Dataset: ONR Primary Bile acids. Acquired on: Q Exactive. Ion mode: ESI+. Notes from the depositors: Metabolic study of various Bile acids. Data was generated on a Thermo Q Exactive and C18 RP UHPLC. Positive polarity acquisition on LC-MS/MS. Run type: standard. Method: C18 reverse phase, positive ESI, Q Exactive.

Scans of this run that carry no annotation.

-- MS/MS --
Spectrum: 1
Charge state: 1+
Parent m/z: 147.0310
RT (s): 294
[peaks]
* (64.9276, 9)
* (97.0075, 5)
* (111.9950, 2)
* (122.0191, 8)
* (123.0226, 3)
* (123.9645, 52)
* (124.0150, 100)
* (142.0257, 17)

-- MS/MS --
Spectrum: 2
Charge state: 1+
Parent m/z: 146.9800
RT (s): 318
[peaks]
* (64.9276, 11)
* (97.0076, 4)
* (105.9536, 7)
* (122.0193, 13)
* (123.9643, 86)
* (124.0149, 100)
* (142.0256, 19)
* (146.9807, 2)

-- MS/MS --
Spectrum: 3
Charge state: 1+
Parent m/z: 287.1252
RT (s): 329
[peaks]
* (56.9648, 4)
* (66.9537, 4)
* (84.9600, 10)
* (123.8875, 5)
* (162.1179, 5)
* (168.0255, 6)
* (174.0096, 5)
* (222.8998, 13)
* (240.9101, 47)
* (258.9220, 9)
* (287.1250, 100)

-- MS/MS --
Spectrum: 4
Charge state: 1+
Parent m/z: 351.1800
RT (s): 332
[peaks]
* (50.4603, 5)
* (52.8697, 6)
* (55.7023, 5)
* (102.2654, 7)
* (115.7578, 6)
* (291.1568, 22)
* (351.1784, 100)

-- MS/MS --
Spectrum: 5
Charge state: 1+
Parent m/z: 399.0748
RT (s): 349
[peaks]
* (73.9675, 3)
* (80.9480, 3)
* (105.0338, 31)
* (149.0598, 100)
* (165.9229, 3)
* (179.0016, 6)
* (197.0122, 85)
* (215.0230, 45)
* (216.0261, 3)
* (267.0533, 34)
* (269.0319, 4)
* (285.0649, 16)
* (371.0818, 32)
* (389.0911, 4)
* (399.0752, 100)

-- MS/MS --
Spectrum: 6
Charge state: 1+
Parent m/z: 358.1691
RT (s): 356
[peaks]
* (295.0641, 2)
* (317.1419, 10)
* (335.1528, 100)
* (336.1568, 12)
* (353.1639, 36)
* (354.1668, 5)

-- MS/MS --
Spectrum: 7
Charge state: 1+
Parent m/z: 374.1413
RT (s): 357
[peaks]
* (119.1051, 7)
* (255.2307, 8)
* (335.0942, 27)
* (351.1242, 100)

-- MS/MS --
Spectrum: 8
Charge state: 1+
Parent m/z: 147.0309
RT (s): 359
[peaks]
* (64.9277, 15)
* (83.0128, 3)
* (97.0073, 3)
* (105.9538, 8)
* (119.0490, 2)
* (122.0190, 7)
* (123.9644, 100)
* (124.0150, 82)
* (142.0258, 18)

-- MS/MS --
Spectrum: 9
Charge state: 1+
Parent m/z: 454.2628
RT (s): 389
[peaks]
* (51.9488, 6)
* (54.8954, 5)
* (80.9483, 7)
* (150.9312, 7)
* (196.1655, 7)
* (199.7763, 7)
* (292.9966, 7)
* (306.1001, 6)
* (413.2368, 52)
* (431.2477, 93)
* (449.2574, 100)

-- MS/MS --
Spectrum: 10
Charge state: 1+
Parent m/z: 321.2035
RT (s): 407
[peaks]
* (125.8411, 6)
* (168.1905, 7)
* (182.9250, 7)
* (185.9257, 6)
* (299.0630, 14)
* (299.3575, 7)
* (321.2044, 100)

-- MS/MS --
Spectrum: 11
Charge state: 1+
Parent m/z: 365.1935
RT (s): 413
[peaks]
* (111.0440, 31)
* (265.0243, 7)
* (269.7398, 7)
* (339.7615, 7)
* (365.1934, 100)

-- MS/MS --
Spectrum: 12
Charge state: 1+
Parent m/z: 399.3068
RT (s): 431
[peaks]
* (53.9322, 3)
* (55.0547, 5)
* (57.0703, 11)
* (80.9481, 6)
* (101.0959, 7)
* (199.0724, 8)
* (225.1237, 5)
* (399.3080, 100)

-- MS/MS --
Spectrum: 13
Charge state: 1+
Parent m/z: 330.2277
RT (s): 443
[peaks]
* (53.0238, 2)
* (58.0009, 3)
* (66.0254, 3)
* (80.9482, 4)
* (82.9453, 4)
* (112.0896, 4)
* (153.0037, 7)
* (155.0189, 22)
* (171.0140, 100)
* (172.0134, 5)
* (214.9377, 3)
* (221.1039, 4)
* (223.1189, 14)
* (239.1136, 33)
* (307.2137, 22)

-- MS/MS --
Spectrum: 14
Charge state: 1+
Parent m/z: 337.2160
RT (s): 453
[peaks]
* (57.0706, 6)
* (72.9838, 5)
* (80.9477, 9)
* (81.0703, 4)
* (149.0960, 10)
* (185.0703, 6)
* (205.0260, 5)
* (218.8686, 6)
* (232.0722, 6)
* (242.2533, 5)
* (337.2167, 100)

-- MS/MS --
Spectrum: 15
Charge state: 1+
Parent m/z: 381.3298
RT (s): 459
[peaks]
* (51.0274, 2)
* (57.0697, 3)
* (63.9689, 3)
* (73.9446, 3)
* (80.9480, 4)
* (94.9831, 3)
* (113.0171, 3)
* (129.0478, 16)
* (145.0429, 22)
* (217.9018, 3)
* (245.9601, 3)
* (344.0061, 3)
* (363.3230, 5)
* (381.3299, 100)

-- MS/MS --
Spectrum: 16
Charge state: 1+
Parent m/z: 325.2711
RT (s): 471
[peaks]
* (57.0703, 6)
* (80.9480, 6)
* (156.8068, 3)
* (165.0877, 4)
* (167.1038, 5)
* (175.8100, 3)
* (181.1197, 100)
* (182.1227, 4)
* (272.1449, 4)
* (325.2705, 97)

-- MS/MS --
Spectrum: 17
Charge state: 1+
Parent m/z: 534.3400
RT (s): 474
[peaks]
* (54.6169, 4)
* (63.6599, 4)
* (82.2252, 5)
* (231.6147, 5)
* (422.2136, 20)
* (510.3719, 5)
* (534.3406, 100)

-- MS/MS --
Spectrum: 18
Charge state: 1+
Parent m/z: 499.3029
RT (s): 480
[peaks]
* (53.9288, 2)
* (125.0605, 4)
* (151.8752, 3)
* (159.8804, 3)
* (174.8909, 3)
* (181.1223, 15)
* (188.1745, 3)
* (236.1283, 29)
* (254.1384, 6)
* (425.3188, 4)
* (440.7427, 3)
* (480.4132, 4)
* (499.3033, 100)

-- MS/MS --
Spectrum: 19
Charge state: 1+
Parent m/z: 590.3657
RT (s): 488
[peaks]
* (50.9018, 5)
* (59.0496, 5)
* (75.0628, 5)
* (80.9483, 9)
* (216.1380, 14)
* (234.1489, 10)
* (244.1330, 13)
* (262.1421, 6)
* (280.1540, 29)
* (288.7029, 7)
* (418.2204, 10)
* (429.7881, 7)
* (442.0274, 7)
* (530.3420, 26)
* (590.3665, 100)

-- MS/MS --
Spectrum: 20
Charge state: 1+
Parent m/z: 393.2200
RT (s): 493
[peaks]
* (72.9374, 8)
* (88.0388, 5)
* (103.9014, 6)
* (226.0343, 5)
* (307.1353, 9)
* (309.1513, 25)
* (311.1671, 11)
* (327.1617, 32)
* (329.1769, 100)
* (347.1891, 53)

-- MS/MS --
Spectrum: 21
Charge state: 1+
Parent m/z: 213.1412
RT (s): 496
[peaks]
* (88.0758, 9)
* (90.9033, 9)
* (129.0479, 3)
* (130.9327, 2)
* (131.9299, 28)
* (141.0002, 2)
* (145.0430, 7)
* (148.9436, 10)
* (148.9688, 7)
* (149.9404, 100)
* (167.9510, 9)
* (172.9562, 7)
* (195.1312, 2)
* (213.1419, 28)

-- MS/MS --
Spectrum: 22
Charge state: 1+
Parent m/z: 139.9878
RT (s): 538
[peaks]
* (57.9353, 15)
* (72.9374, 4)
* (74.0967, 4)
* (90.9476, 2)
* (98.9611, 4)
* (113.9636, 2)
* (116.9719, 100)
* (139.9879, 5)

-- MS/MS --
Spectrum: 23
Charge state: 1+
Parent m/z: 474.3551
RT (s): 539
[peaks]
* (105.8832, 1)
* (250.1048, 1)
* (362.2307, 16)
* (474.3555, 100)

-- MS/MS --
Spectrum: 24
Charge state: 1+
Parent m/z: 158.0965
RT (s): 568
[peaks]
* (53.0795, 3)
* (68.9587, 3)
* (102.0913, 20)
* (117.9595, 24)
* (135.9701, 13)
* (158.0966, 100)

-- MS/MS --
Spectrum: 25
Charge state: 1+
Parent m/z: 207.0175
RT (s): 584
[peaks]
* (115.9641, 100)
* (116.9724, 6)
* (133.9746, 51)
* (156.9903, 5)
* (165.9911, 6)
* (184.0014, 18)

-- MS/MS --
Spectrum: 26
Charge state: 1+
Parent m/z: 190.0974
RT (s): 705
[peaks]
* (64.0894, 2)
* (74.9206, 2)
* (107.0604, 14)
* (108.0556, 4)
* (132.9876, 5)
* (148.0872, 32)
* (149.0711, 10)
* (149.0826, 13)
* (172.0871, 19)
* (173.0811, 6)
* (190.0958, 100)

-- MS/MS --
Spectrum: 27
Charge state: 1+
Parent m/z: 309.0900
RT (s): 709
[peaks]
* (57.0702, 4)
* (64.9394, 3)
* (90.9767, 44)
* (109.1017, 7)
* (121.9661, 5)
* (170.0150, 4)
* (186.9932, 4)
* (227.0353, 17)
* (228.0195, 6)
* (229.0141, 16)
* (251.0356, 5)
* (268.0617, 100)
* (309.0879, 4)

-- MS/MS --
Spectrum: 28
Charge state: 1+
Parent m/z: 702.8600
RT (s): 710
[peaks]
* (90.9766, 47)
* (97.1170, 5)
* (155.9993, 5)
* (158.9639, 50)
* (191.8151, 6)
* (226.9517, 100)
* (277.7412, 5)
* (294.9375, 10)
* (362.9257, 7)
